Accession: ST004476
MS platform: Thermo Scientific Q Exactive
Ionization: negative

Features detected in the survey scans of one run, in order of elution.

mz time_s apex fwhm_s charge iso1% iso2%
71.013 447 3.9e5 36 - - -
194.046 447 1.4e5 11 - - -
146.046 447 1.3e5 20 - - -
113.024 448 6.5e5 19 - - -
111.020 448 2.8e5 14 - - -
117.019 448 2.7e5 37 - - -
148.040 448 2.2e5 13 - - -
224.067 448 2.1e5 5 - - -
80.965 448 1.9e5 12 - - -
192.030 448 1.7e5 10 - - -
171.103 448 1.6e5 561 - - -
273.066 448 1.6e5 8 - - -
166.051 448 1.6e5 17 - - -
228.028 448 9.0e5 9 1 8 38
142.998 448 8.7e5 9 - - -
208.986 448 7.0e5 11 1 8 32
226.012 448 4.9e5 11 1 18 -
173.004 448 4.2e5 184 - - -
149.045 448 3.8e5 21 - - -
303.083 448 3.6e5 9 - - -
135.895 448 3.1e5 17 - - -
173.009 448 2.0e5 11 - - -
155.865 448 2.7e5 9 - - -
258.055 448 1.8e5 9 - - -
172.842 448 1.4e5 7 - - -
174.839 448 1.3e5 7 - - -
112.052 448 1.2e5 11 - - -
153.868 449 4.7e5 9 - - -
182.022 449 2.0e5 6 - - -
175.001 449 1.7e5 45 - - -
132.900 449 1.6e5 15 - - -
255.047 449 2.4e5 13 - - -
228.009 449 1.7e5 10 - - -
111.009 449 1.7e5 23 - - -
152.035 449 1.2e5 50 - - -
136.891 449 8.8e5 17 - - -
237.061 449 8.1e5 18 - - -
201.802 449 4.5e5 14 - - -
193.815 449 2.3e5 14 - - -
178.978 449 1.7e5 22 - - -
135.045 449 1.6e5 555 - - -
303.146 450 5.5e5 10 1 18 -
158.846 450 2.4e5 13 - - -
135.050 450 2.3e5 20 - - -
200.023 450 1.2e5 21 - - -
101.061 450 8.2e5 198 - - -
115.076 450 7.5e5 218 - - -
143.108 450 6.5e5 259 - - -
83.025 450 4.8e5 26 - - -
138.020 450 3.0e5 75 - - -
121.031 450 1.9e5 31 - - -
95.025 450 1.8e5 259 - - -
227.201 450 1.6e5 337 - - -
91.030 450 1.5e5 4 - - -
118.041 450 1.4e5 155 - - -
137.892 450 1.2e5 13 - - -
145.016 450 1.1e5 8 - - -
209.853 450 1.1e5 4 - - -
86.025 450 2.5e5 114 - - -
253.032 450 1.6e5 46 - - -
107.036 450 1.4e5 18 - - -
152.883 450 1.4e5 15 - - -
185.154 450 1.2e5 338 - - -
266.089 451 3.5e5 12 - - -
199.170 451 3.3e5 338 - - -
166.833 451 1.1e5 9 - - -
87.009 452 8.1e5 101 1 5 -
101.026 452 1.1e5 6 - - -
126.905 452 5.6e5 56 - - -
236.004 453 1.9e5 35 - - -
114.020 453 1.8e5 254 - - -
96.962 453 1.5e5 6 - - -
254.015 454 6.7e5 79 - - -
319.139 454 1.9e5 18 - - -
129.092 454 3.6e5 78 - - -
121.944 454 2.8e5 45 - - -
146.025 455 1.5e5 128 - - -
117.056 457 1.1e5 73 - - -
189.858 458 3.8e5 21 - - -
119.947 458 7.4e5 49 - - -
129.019 458 2.8e5 31 - - -
139.984 458 3.8e5 15 - - -
187.861 459 5.8e5 21 - - -
72.009 459 3.3e5 83 - - -
105.046 459 1.6e5 19 - - -
96.962 460 1.2e5 13 - - -
257.819 462 1.2e5 10 - - -
119.017 463 9.1e5 84 - - -
193.013 463 1.5e5 13 - - -
255.822 463 1.2e5 10 - - -
632.301 463 1.4e5 13 1 39 -
141.868 463 1.3e5 20 - - -
89.051 464 1.1e5 3 - - -
255.088 465 1.4e5 14 - - -
435.152 465 1.6e5 13 1 28 -
127.001 467 3.5e5 22 - - -
220.032 467 2.3e5 14 - - -
97.004 467 1.2e5 13 - - -
92.034 468 4.8e5 19 - - -
114.031 468 1.8e5 15 - - -
132.057 468 1.3e5 4 - - -
130.051 468 3.8e5 14 - - -
103.073 468 1.2e5 11 - - -
307.112 469 4.0e5 29 - - -
88.997 469 1.2e5 5 - - -
103.006 470 1.1e5 4 - - -
95.976 472 1.6e5 18 - - -
185.043 473 1.1e5 13 - - -
129.032 474 2.1e5 7 - - -
129.019 475 1.9e5 14 - - -
155.009 476 1.7e5 21 - - -
129.032 479 2.0e5 5 - - -
129.032 484 1.7e5 5 - - -
197.808 489 3.8e5 2 - - -
160.842 489 2.7e5 3 - - -
195.811 489 2.3e5 3 - - -
199.805 489 1.6e5 3 - - -
129.032 489 1.6e5 1 - - -
151.026 490 3.2e5 10 - - -
129.032 491 1.7e5 2 - - -
96.962 493 1.2e5 5 - - -
199.805 493 7.6e5 1 - - -
254.080 493 6.5e5 10 1 9 30
187.861 493 5.7e5 1 - - -
189.858 493 3.5e5 2 - - -
164.836 493 3.1e5 1 - - -
232.975 493 1.3e5 6 - - -
140.964 494 1.1e5 3 - - -
118.005 495 3.7e5 81 - - -
303.081 495 2.1e5 11 - - -
146.082 495 1.9e5 11 - - -
129.032 495 1.7e5 4 - - -
276.061 495 1.3e5 11 - - -
300.106 495 1.6e5 12 1 11 -
220.107 496 1.3e5 11 - - -
141.070 496 1.2e5 3 - - -
437.214 496 1.1e5 9 - - -
140.963 498 1.3e5 8 - - -
129.032 499 1.5e5 5 - - -
141.070 499 1.3e5 2 - - -
162.042 499 4.5e5 22 - - -
144.103 503 1.2e5 19 - - -
140.962 504 1.3e5 4 - - -
129.032 505 1.3e5 2 - - -
197.808 506 1.4e5 2 - - -
162.839 506 1.3e5 2 - - -
160.842 506 1.2e5 2 - - -
195.811 506 1.2e5 2 - - -
267.073 506 1.5e5 20 - - -
206.020 507 1.3e5 58 - - -
140.964 508 1.3e5 6 - - -
190.026 509 1.2e5 46 - - -
129.032 510 1.5e5 4 - - -
141.072 511 1.2e5 3 - - -
117.004 512 1.2e5 77 - - -
164.140 512 1.4e5 3 - - -
137.036 513 2.1e5 18 - - -
160.061 513 5.0e5 11 1 7 -
129.032 513 1.6e5 3 - - -
141.070 513 1.4e5 15 - - -
125.900 514 1.3e5 4 - - -
164.138 514 2.5e5 4 - - -
130.051 515 4.3e5 12 - - -
125.900 517 2.1e5 3 - - -
121.031 517 1.7e5 7 - - -
215.103 517 1.3e5 10 - - -
138.020 517 2.5e5 1 - - -
285.085 517 1.6e5 16 1 17 -
140.962 517 1.5e5 16 - - -
144.045 519 1.2e5 45 - - -
74.024 520 1.6e5 12 - - -
349.080 520 6.5e5 10 1 14 -
116.051 521 2.5e5 19 - - -
158.061 521 4.2e5 20 - - -
236.992 521 2.5e5 81 - - -
125.900 523 2.7e5 7 - - -
130.087 524 1.8e5 2 - - -
246.074 525 7.0e5 22 - - -
87.045 525 3.6e5 2 - - -
126.905 525 2.9e5 2 - - -
204.064 525 1.7e5 22 - - -
306.083 526 3.3e5 23 - - -
72.009 526 2.7e5 2 - - -
340.033 526 1.7e5 23 - - -
164.139 527 4.6e5 13 - - -
156.991 527 6.0e5 141 - - -
125.900 527 2.7e5 9 - - -
165.069 527 2.2e5 21 - - -
260.059 527 1.5e5 19 - - -
102.020 527 1.4e5 27 - - -
87.045 527 3.5e5 2 - - -
166.075 527 2.1e5 22 - - -
143.021 529 1.6e5 84 - - -
123.989 530 3.7e5 84 - - -
223.020 530 1.6e5 64 - - -
126.905 530 3.0e5 8 - - -
142.020 531 7.9e5 111 - - -
234.975 532 2.1e5 60 - - -
203.029 532 1.8e5 36 - - -
103.040 532 3.5e5 24 - - -
